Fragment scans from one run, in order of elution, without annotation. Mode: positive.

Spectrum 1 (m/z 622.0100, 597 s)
289.944 / 21
331.954 / 20
351.960 / 21
393.972 / 22
413.981 / 23
455.985 / 28
475.993 / 51
477.989 / 47
540.007 / 100
558.013 / 34

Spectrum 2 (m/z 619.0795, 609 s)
223.066 / 15
289.947 / 19
331.956 / 18
393.972 / 40
413.976 / 17
455.986 / 30
475.989 / 27
477.988 / 57
540.006 / 100
558.018 / 31

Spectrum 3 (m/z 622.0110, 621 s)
331.959 / 16
393.970 / 23
413.971 / 17
415.974 / 16
455.988 / 21
475.995 / 19
477.989 / 41
540.006 / 100
541.008 / 17
558.016 / 29

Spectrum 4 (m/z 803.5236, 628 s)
301.142 / 12
413.267 / 100
414.268 / 21
415.271 / 3

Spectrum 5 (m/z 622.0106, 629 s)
287.949 / 16
331.952 / 21
393.970 / 36
413.980 / 22
455.988 / 22
475.990 / 28
477.988 / 57
540.007 / 100
541.012 / 15
558.018 / 45

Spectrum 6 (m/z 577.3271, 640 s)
315.113 / 11
337.101 / 9
371.176 / 8
393.164 / 41
394.168 / 7
449.224 / 100
450.229 / 20
465.217 / 18
505.285 / 81
506.292 / 16

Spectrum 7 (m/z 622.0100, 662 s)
329.951 / 21
393.969 / 40
455.988 / 25
475.992 / 36
477.987 / 41
540.005 / 100
558.017 / 33
583.326 / 40
619.117 / 82
620.120 / 45

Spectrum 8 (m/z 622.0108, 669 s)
393.972 / 18
413.981 / 24
415.972 / 15
455.995 / 20
475.993 / 28
477.989 / 31
540.008 / 100
558.021 / 25

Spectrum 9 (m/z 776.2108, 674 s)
223.065 / 23
281.054 / 16
285.010 / 23
299.064 / 45
341.018 / 16
355.072 / 100
356.071 / 25
357.068 / 16
359.029 / 33
429.089 / 17

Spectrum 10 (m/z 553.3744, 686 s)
263.199 / 6
312.175 / 3
313.182 / 100
314.184 / 16
315.180 / 4

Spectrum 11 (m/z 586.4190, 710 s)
306.126 / 12
362.188 / 18
363.192 / 7
418.251 / 42
419.256 / 10
474.314 / 100
475.317 / 38
476.320 / 6
530.377 / 28
531.381 / 16

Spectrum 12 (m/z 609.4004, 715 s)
369.207 / 100
441.228 / 81

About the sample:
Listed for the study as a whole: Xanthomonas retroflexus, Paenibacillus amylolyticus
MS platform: microTOF LC
Study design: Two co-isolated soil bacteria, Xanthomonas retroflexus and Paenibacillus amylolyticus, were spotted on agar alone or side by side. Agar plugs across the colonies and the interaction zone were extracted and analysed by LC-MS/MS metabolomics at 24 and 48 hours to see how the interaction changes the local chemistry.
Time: 48 h
Medium: 50% tryptic soy agar
Extract: pooled methanol, butanol and ethyl acetate
Data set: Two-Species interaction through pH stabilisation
